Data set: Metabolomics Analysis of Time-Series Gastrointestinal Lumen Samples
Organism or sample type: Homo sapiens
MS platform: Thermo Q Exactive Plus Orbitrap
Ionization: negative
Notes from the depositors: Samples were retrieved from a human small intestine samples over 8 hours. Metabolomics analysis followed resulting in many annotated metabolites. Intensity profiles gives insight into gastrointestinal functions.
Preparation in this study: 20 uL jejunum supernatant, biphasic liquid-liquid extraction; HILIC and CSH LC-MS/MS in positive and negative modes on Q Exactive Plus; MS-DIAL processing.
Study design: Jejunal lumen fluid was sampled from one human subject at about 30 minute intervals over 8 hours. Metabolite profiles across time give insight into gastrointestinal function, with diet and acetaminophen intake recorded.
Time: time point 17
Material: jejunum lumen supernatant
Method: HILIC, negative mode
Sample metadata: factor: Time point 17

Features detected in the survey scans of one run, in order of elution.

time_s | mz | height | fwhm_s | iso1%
335 | 115.019 | 6.6e5 | 1 | -
336 | 293.629 | 7.0e5 | 2 | 31
336 | 90.026 | 3.8e5 | 1 | -
336 | 161.025 | 1.0e5 | 18 | -
336 | 554.314 | 3.4e5 | 3 | 31
336 | 75.007 | 7.4e4 | 10 | -
337 | 60.037 | 6.4e5 | 2 | -
337 | 186.921 | 9.7e4 | 6 | -
337 | 540.565 | 7.6e4 | 3 | -
337 | 480.308 | 2.8e5 | 2 | 30
337 | 584.355 | 2.6e5 | 3 | 32
337 | 60.038 | 2.2e5 | 2 | -
337 | 135.082 | 2.1e5 | 2 | -
337 | 60.148 | 1.9e5 | 2 | -
337 | 135.085 | 1.1e5 | 2 | -
337 | 463.234 | 7.9e4 | 3 | 30
338 | 286.621 | 2.3e5 | 2 | 37
338 | 530.300 | 1.8e5 | 3 | -
338 | 484.272 | 1.7e5 | 3 | 33
338 | 356.254 | 1.1e5 | 2 | 16
338 | 292.621 | 2.5e5 | 2 | 32
339 | 61.815 | 4.5e5 | 3 | -
339 | 507.222 | 3.9e5 | 2 | 30
339 | 514.283 | 5.9e5 | 3 | 33
339 | 61.815 | 4.8e5 | 1 | -
339 | 526.313 | 3.3e5 | 3 | 25
339 | 559.329 | 1.9e5 | 3 | 20
339 | 139.082 | 1.6e5 | 3 | -
339 | 61.926 | 1.5e5 | 3 | -
339 | 465.303 | 8.7e4 | 3 | -
340 | 560.234 | 1.9e5 | 2 | 30
340 | 169.832 | 1.8e5 | 2 | -
340 | 167.835 | 1.6e5 | 2 | -
340 | 476.276 | 1.0e5 | 2 | 22
340 | 171.830 | 9.0e4 | 2 | -
340 | 280.611 | 5.6e5 | 2 | 29
340 | 197.807 | 1.8e5 | 2 | -
340 | 61.987 | 1.4e5 | 3 | -
340 | 195.809 | 1.3e5 | 3 | -
340 | 69.903 | 9.0e4 | 2 | -
340 | 199.804 | 8.5e4 | 3 | -
340 | 100.932 | 3.8e5 | 5 | -
340 | 114.023 | 1.9e5 | 8 | -
340 | 553.301 | 7.5e4 | 2 | -
341 | 186.044 | 1.7e5 | 15 | 7
342 | 133.030 | 1.2e5 | 4 | -
342 | 87.007 | 1.2e5 | 8 | -
342 | 512.298 | 3.9e5 | 2 | 29
342 | 252.571 | 1.1e5 | 2 | 32
342 | 84.007 | 8.8e4 | 5 | -
342 | 140.984 | 8.4e4 | 3 | -
342 | 135.025 | 2.4e5 | 5 | 2
343 | 187.040 | 6.2e5 | 16 | 8
343 | 116.927 | 2.9e5 | 3 | -
343 | 243.967 | 2.8e5 | 25 | -
343 | 229.951 | 2.3e5 | 33 | -
343 | 313.131 | 1.0e5 | 3 | 16
343 | 436.282 | 7.3e4 | 2 | -
343 | 133.049 | 1.1e5 | 11 | -
344 | 115.019 | 7.1e5 | 1 | -
344 | 90.026 | 4.3e5 | 10 | -
344 | 61.591 | 8.6e4 | 2 | -
344 | 89.008 | 1.3e5 | 5 | -
344 | 133.030 | 1.1e5 | 13 | -
345 | 89.039 | 1.0e5 | 3 | -
346 | 286.621 | 2.9e5 | 2 | 33
346 | 201.025 | 1.3e5 | 7 | -
346 | 89.008 | 1.2e5 | 4 | -
346 | 478.316 | 5.3e5 | 4 | 29
346 | 512.267 | 2.7e5 | 3 | 33
346 | 154.035 | 1.4e5 | 17 | -
346 | 89.038 | 1.2e5 | 6 | -
346 | 158.019 | 9.9e4 | 8 | -
346 | 201.037 | 2.8e5 | 7 | 7
346 | 464.276 | 1.2e5 | 2 | 21
346 | 129.018 | 2.3e5 | 5 | 7
347 | 115.019 | 6.3e5 | 3 | -
347 | 313.131 | 1.4e5 | 3 | 19
348 | 97.003 | 5.3e5 | 2 | -
348 | 464.300 | 3.2e5 | 3 | 30
348 | 435.198 | 1.2e5 | 2 | 22
348 | 158.033 | 9.5e4 | 1 | -
348 | 584.232 | 5.3e5 | 2 | 30
348 | 620.303 | 5.2e5 | 2 | 39
348 | 162.838 | 5.0e5 | 13 | 3
348 | 281.619 | 4.7e5 | 2 | 41
348 | 482.292 | 1.7e5 | 2 | 35
348 | 307.626 | 9.5e4 | 2 | -
348 | 70.155 | 8.4e4 | 2 | -
348 | 301.626 | 8.1e4 | 2 | 34
348 | 607.309 | 7.9e4 | 2 | 26
348 | 606.288 | 7.8e4 | 2 | -
349 | 480.308 | 4.1e5 | 2 | 25
349 | 100.932 | 3.7e5 | 5 | -
349 | 171.945 | 2.5e5 | 35 | -
349 | 359.643 | 1.3e5 | 2 | 36
349 | 560.234 | 9.4e4 | 2 | 29
349 | 600.206 | 8.6e4 | 3 | 41
349 | 225.023 | 2.0e5 | 3 | 3
349 | 158.033 | 1.5e5 | 2 | -
349 | 140.009 | 1.2e5 | 3 | -
349 | 214.994 | 8.4e4 | 4 | -
349 | 61.987 | 3.9e5 | 10 | -
349 | 193.012 | 3.6e5 | 3 | 5
349 | 65.013 | 1.5e5 | 2 | -
349 | 269.049 | 1.1e5 | 4 | -
349 | 247.067 | 9.4e4 | 4 | -
349 | 311.168 | 7.6e4 | 31 | -
350 | 116.927 | 4.6e5 | 10 | -
350 | 478.292 | 4.5e5 | 2 | 26
350 | 473.275 | 2.9e5 | 3 | 25
350 | 252.087 | 2.8e5 | 3 | -
350 | 84.007 | 1.5e5 | 8 | -
350 | 192.997 | 1.2e5 | 15 | -
350 | 165.018 | 1.2e5 | 34 | -
350 | 235.044 | 9.7e4 | 15 | -
350 | 61.987 | 3.1e5 | 3 | -
350 | 466.292 | 8.7e4 | 2 | -
351 | 328.161 | 5.9e5 | 2 | 39
352 | 135.025 | 1.9e5 | 8 | -
352 | 509.310 | 1.0e5 | 4 | 31
352 | 114.023 | 1.5e5 | 11 | -
352 | 348.176 | 1.2e5 | 2 | 42
352 | 115.019 | 5.9e5 | 6 | -
352 | 514.283 | 4.1e5 | 3 | 27
352 | 452.277 | 3.6e5 | 2 | 24
352 | 100.932 | 3.4e5 | 7 | -
352 | 355.166 | 1.6e5 | 3 | 38
352 | 87.007 | 1.1e5 | 10 | -
353 | 201.037 | 2.8e5 | 6 | 7
353 | 115.919 | 1.4e5 | 12 | -
354 | 90.026 | 3.6e5 | 3 | -
354 | 572.325 | 2.1e5 | 3 | 35
354 | 542.314 | 1.7e5 | 3 | 37
354 | 275.103 | 8.2e4 | 3 | 21
354 | 374.207 | 2.3e5 | 10 | 27
354 | 266.605 | 2.0e5 | 2 | 25
354 | 311.139 | 1.4e5 | 2 | 20
354 | 87.007 | 1.2e5 | 2 | -
355 | 133.049 | 1.1e5 | 7 | -
356 | 378.215 | 3.6e5 | 3 | 19
356 | 61.987 | 3.6e5 | 11 | -
356 | 157.010 | 2.9e5 | 23 | -
356 | 146.981 | 2.2e5 | 21 | -
356 | 460.269 | 1.0e5 | 3 | 26
356 | 308.634 | 1.1e5 | 2 | 32
356 | 92.926 | 9.2e4 | 9 | -
356 | 163.060 | 1.6e5 | 4 | 8
356 | 84.007 | 1.5e5 | 21 | -
357 | 112.984 | 5.0e5 | 8 | -
357 | 261.078 | 1.1e5 | 4 | 11
357 | 279.088 | 1.3e5 | 5 | -
357 | 190.927 | 8.4e4 | 35 | -
358 | 97.003 | 1.2e5 | 2 | -
358 | 489.269 | 9.2e4 | 3 | 26
358 | 116.927 | 3.4e5 | 2 | -
358 | 135.026 | 1.3e5 | 1 | -
359 | 140.984 | 1.0e5 | 3 | -
359 | 140.009 | 4.5e5 | 2 | -
359 | 100.932 | 3.3e5 | 2 | -
359 | 133.049 | 1.1e5 | 11 | -
359 | 336.158 | 2.0e5 | 2 | 34
359 | 97.003 | 2.3e5 | 6 | -
359 | 553.227 | 8.4e4 | 2 | 31
359 | 115.019 | 4.1e5 | 5 | -
359 | 114.029 | 1.2e5 | 9 | -
359 | 285.995 | 1.1e5 | 12 | -
359 | 551.321 | 1.0e5 | 2 | 34
360 | 340.050 | 8.4e4 | 11 | -
361 | 140.984 | 1.0e5 | 2 | -
361 | 65.013 | 1.4e5 | 4 | -
361 | 100.932 | 3.3e5 | 1 | -
361 | 250.018 | 1.2e5 | 12 | -
361 | 723.380 | 8.7e4 | 2 | 35
361 | 355.668 | 8.1e4 | 2 | 34
362 | 160.840 | 6.0e5 | 20 | -
362 | 87.007 | 1.2e5 | 7 | -
362 | 140.984 | 1.1e5 | 3 | -
362 | 325.935 | 8.8e4 | 12 | -
363 | 262.619 | 1.3e5 | 2 | 33
363 | 112.984 | 4.2e5 | 3 | -
363 | 116.927 | 4.1e5 | 1 | -
363 | 135.026 | 1.4e5 | 1 | -
363 | 548.228 | 1.3e5 | 2 | 27
363 | 162.838 | 5.5e5 | 6 | -
364 | 115.019 | 3.8e5 | 5 | -
364 | 489.269 | 1.4e5 | 2 | 29
364 | 116.927 | 4.0e5 | 4 | -
364 | 491.227 | 2.0e5 | 2 | 31
365 | 328.161 | 2.6e5 | 2 | 36
365 | 489.212 | 1.4e5 | 2 | 23
365 | 510.251 | 1.2e5 | 2 | 40
366 | 473.144 | 5.6e5 | 4 | 27
366 | 100.932 | 3.1e5 | 5 | -
366 | 94.979 | 2.0e5 | 4 | -
366 | 363.080 | 1.8e5 | 2 | 13
366 | 338.148 | 1.2e5 | 3 | -
366 | 89.008 | 9.2e4 | 3 | -
366 | 89.039 | 7.9e4 | 1 | -
367 | 465.248 | 1.4e5 | 3 | 28
367 | 140.984 | 1.1e5 | 5 | -
367 | 75.007 | 8.4e4 | 26 | -
367 | 586.344 | 1.4e5 | 2 | 30
367 | 90.026 | 3.0e5 | 2 | -
367 | 89.007 | 8.9e4 | 2 | -
367 | 162.838 | 5.8e5 | 4 | 3
367 | 112.984 | 4.5e5 | 10 | -
367 | 148.990 | 7.7e4 | 33 | -
368 | 353.087 | 9.0e4 | 29 | -
368 | 201.037 | 2.1e5 | 7 | 8
368 | 191.055 | 3.4e5 | 33 | -
368 | 208.933 | 1.7e5 | 10 | -
368 | 160.840 | 6.3e5 | 11 | -
368 | 162.838 | 6.0e5 | 3 | 3
368 | 269.087 | 1.0e5 | 7 | 15
370 | 443.154 | 1.2e5 | 2 | 28
370 | 316.165 | 5.6e5 | 3 | 18
370 | 179.055 | 9.1e4 | 11 | -
371 | 215.032 | 2.2e5 | 7 | 9
371 | 133.049 | 1.0e5 | 6 | -
371 | 528.262 | 3.7e5 | 2 | 28
371 | 480.295 | 1.0e5 | 3 | 28
372 | 61.987 | 3.1e5 | 10 | -
372 | 495.295 | 9.5e4 | 2 | 26
372 | 146.937 | 7.6e4 | 35 | -
372 | 162.838 | 5.0e5 | 2 | -
372 | 116.927 | 3.8e5 | 2 | -
372 | 187.940 | 3.1e5 | 38 | -
372 | 529.219 | 8.6e4 | 2 | 29
373 | 279.147 | 2.2e5 | 4 | 13
373 | 367.102 | 1.5e5 | 24 | -
373 | 263.079 | 1.4e5 | 2 | -
373 | 263.139 | 4.2e5 | 2 | 16
373 | 328.161 | 2.2e5 | 2 | 38
373 | 532.288 | 1.5e5 | 2 | -
374 | 433.244 | 1.2e5 | 2 | 28
374 | 232.930 | 1.2e5 | 37 | -
374 | 527.295 | 1.4e5 | 2 | -
374 | 605.226 | 7.9e4 | 1 | -
374 | 191.018 | 7.5e4 | 4 | -
374 | 65.013 | 2.1e5 | 18 | -
374 | 443.286 | 9.9e4 | 2 | -
375 | 461.553 | 1.3e5 | 2 | -
375 | 467.071 | 1.3e5 | 3 | -
375 | 500.277 | 2.6e5 | 4 | -
375 | 564.226 | 2.1e5 | 3 | 48
376 | 116.328 | 3.7e5 | 3 | -
376 | 116.576 | 1.2e5 | 3 | -
376 | 287.611 | 1.6e5 | 1 | -
377 | 526.246 | 1.6e5 | 2 | -
377 | 514.061 | 5.0e5 | 2 | -
377 | 122.084 | 1.8e5 | 2 | -
377 | 262.619 | 9.6e4 | 1 | -
377 | 128.821 | 4.5e5 | 2 | -
377 | 128.824 | 2.3e5 | 2 | -
377 | 129.072 | 7.6e4 | 1 | -
378 | 514.493 | 5.4e5 | 2 | 33
378 | 515.065 | 1.6e5 | 2 | -
378 | 75.007 | 9.9e4 | 2 | -
379 | 140.984 | 9.7e4 | 3 | -
379 | 134.893 | 8.8e4 | 1 | -
379 | 582.270 | 8.2e4 | 3 | -
379 | 116.024 | 9.7e4 | 6 | -
379 | 589.165 | 9.1e4 | 2 | 35
379 | 160.840 | 7.0e5 | 2 | -
379 | 162.837 | 7.0e5 | 2 | -
379 | 257.818 | 2.9e5 | 2 | -
379 | 255.821 | 2.9e5 | 2 | -
379 | 197.807 | 2.5e5 | 2 | -
379 | 164.835 | 2.3e5 | 2 | -
379 | 169.832 | 2.2e5 | 2 | -
379 | 167.835 | 2.1e5 | 2 | -
379 | 199.804 | 1.3e5 | 2 | -
379 | 259.815 | 1.2e5 | 2 | -
379 | 171.830 | 1.1e5 | 2 | -
380 | 195.809 | 2.2e5 | 2 | -
380 | 61.987 | 8.3e4 | 2 | -
380 | 227.102 | 1.0e5 | 7 | -
380 | 116.927 | 1.7e5 | 3 | -
380 | 500.277 | 1.7e5 | 6 | -
380 | 288.619 | 9.3e4 | 2 | 24
381 | 277.155 | 3.9e5 | 3 | 15
381 | 115.019 | 1.4e5 | 3 | -
381 | 512.267 | 5.8e5 | 2 | 29
382 | 448.305 | 3.4e5 | 21 | -
382 | 264.129 | 2.3e5 | 2 | -
382 | 316.165 | 3.6e5 | 2 | 18
382 | 667.344 | 1.4e5 | 2 | 39
382 | 550.244 | 1.3e5 | 3 | 37
382 | 409.185 | 9.8e4 | 2 | 17
382 | 140.984 | 9.2e4 | 2 | -
382 | 263.627 | 7.0e5 | 3 | -
382 | 184.079 | 2.0e5 | 3 | 10
382 | 65.013 | 1.9e5 | 2 | -
383 | 462.285 | 4.7e5 | 3 | 29
383 | 100.932 | 2.9e5 | 3 | -
383 | 356.174 | 2.4e5 | 2 | 44
383 | 116.927 | 1.9e5 | 1 | -
383 | 61.987 | 1.5e5 | 3 | -
383 | 527.296 | 8.3e4 | 6 | -
384 | 532.288 | 1.5e5 | 8 | 35
384 | 116.927 | 2.8e5 | 2 | -
384 | 116.024 | 8.7e4 | 21 | -
385 | 115.019 | 2.2e5 | 9 | -
385 | 87.007 | 9.6e4 | 7 | -
385 | 392.218 | 9.4e4 | 2 | 26
385 | 522.259 | 7.3e4 | 10 | 30
385 | 65.013 | 2.0e5 | 3 | -
385 | 129.018 | 8.0e4 | 1 | -
386 | 134.864 | 4.9e5 | 34 | -
386 | 136.861 | 1.9e5 | 35 | -
386 | 171.945 | 1.8e5 | 25 | -
386 | 115.919 | 1.4e5 | 9 | -
386 | 449.309 | 9.6e4 | 19 | -
386 | 500.266 | 2.9e5 | 2 | 29
386 | 90.026 | 2.0e5 | 12 | -
386 | 222.043 | 1.5e5 | 4 | 12
386 | 87.007 | 9.1e4 | 4 | -
386 | 61.987 | 2.8e5 | 5 | -
387 | 157.035 | 1.4e5 | 22 | 7
387 | 229.951 | 8.9e4 | 17 | -
387 | 160.840 | 6.4e5 | 3 | -
387 | 261.127 | 3.2e5 | 3 | 13
387 | 140.984 | 1.1e5 | 6 | -
388 | 578.245 | 5.1e5 | 2 | 32
388 | 115.919 | 1.3e5 | 1 | -
388 | 498.288 | 1.2e5 | 12 | 30
388 | 600.227 | 1.2e5 | 2 | 29
388 | 462.285 | 2.1e5 | 3 | 29
388 | 289.616 | 7.9e4 | 2 | 39
389 | 116.927 | 4.4e5 | 4 | -
389 | 752.434 | 1.6e5 | 3 | -
389 | 621.306 | 1.5e5 | 2 | 32
389 | 530.278 | 1.5e5 | 2 | 25
390 | 140.984 | 1.1e5 | 2 | -
390 | 115.919 | 1.7e5 | 5 | -
390 | 87.007 | 9.4e4 | 1 | -
390 | 753.437 | 7.5e4 | 3 | 26
390 | 311.070 | 6.0e5 | 3 | 13
390 | 182.027 | 2.4e5 | 3 | 9
390 | 552.329 | 7.4e4 | 2 | 30
391 | 356.174 | 2.1e5 | 2 | 33
391 | 522.282 | 1.3e5 | 2 | 24
391 | 467.263 | 1.0e5 | 2 | 28
391 | 362.184 | 1.7e5 | 3 | 16
391 | 116.927 | 4.7e5 | 2 | -
391 | 326.207 | 3.6e5 | 3 | 16
391 | 61.987 | 3.2e5 | 5 | -
391 | 140.984 | 9.7e4 | 2 | -
392 | 90.026 | 1.8e5 | 19 | -
392 | 160.840 | 6.7e5 | 5 | -
392 | 116.927 | 4.8e5 | 2 | -
392 | 115.019 | 1.7e5 | 9 | -
392 | 259.075 | 1.4e5 | 4 | 13
392 | 129.018 | 1.1e5 | 7 | -
393 | 500.308 | 6.1e5 | 2 | 27
393 | 367.102 | 1.5e5 | 23 | -
393 | 536.284 | 8.8e4 | 2 | 27
393 | 229.936 | 8.7e4 | 30 | -
394 | 334.122 | 9.5e4 | 2 | 20
394 | 546.280 | 8.5e4 | 2 | 23
394 | 232.931 | 1.5e5 | 30 | -
394 | 115.919 | 1.4e5 | 1 | -
394 | 129.018 | 1.0e5 | 1 | -
394 | 187.940 | 4.8e5 | 30 | -
394 | 437.275 | 3.6e5 | 8 | -
394 | 191.018 | 1.3e5 | 28 | -
394 | 473.252 | 1.2e5 | 5 | 23
394 | 553.300 | 1.0e5 | 2 | 33
394 | 165.018 | 9.9e4 | 29 | -
394 | 61.987 | 3.0e5 | 1 | -
395 | 522.282 | 4.3e5 | 2 | 27
395 | 302.150 | 2.9e5 | 2 | 19
395 | 65.013 | 1.8e5 | 4 | -
395 | 87.007 | 8.8e4 | 3 | -
395 | 438.279 | 8.5e4 | 8 | 18
396 | 115.919 | 1.6e5 | 5 | -
396 | 565.300 | 1.2e5 | 2 | 36
396 | 64.372 | 7.5e4 | 3 | -
396 | 201.087 | 1.1e5 | 5 | 9
397 | 496.267 | 2.2e5 | 2 | 22
397 | 129.018 | 1.0e5 | 5 | -
397 | 112.984 | 5.3e5 | 15 | -
397 | 116.927 | 5.0e5 | 4 | -
398 | 140.009 | 2.8e5 | 2 | -
398 | 611.378 | 1.9e5 | 3 | 44
398 | 100.932 | 3.3e5 | 15 | -
399 | 140.009 | 4.0e5 | 1 | -
399 | 142.024 | 5.8e5 | 3 | 4
399 | 457.081 | 5.1e5 | 3 | 13
399 | 116.927 | 5.0e5 | 2 | -
399 | 97.003 | 2.1e5 | 4 | 2
399 | 229.033 | 1.6e5 | 4 | -
399 | 345.972 | 8.7e4 | 4 | -
399 | 129.018 | 1.0e5 | 1 | -
399 | 291.032 | 9.4e4 | 4 | -
399 | 92.926 | 1.1e5 | 7 | -
399 | 285.995 | 9.1e4 | 4 | -
400 | 94.979 | 7.4e4 | 28 | -
400 | 100.932 | 3.6e5 | 2 | -
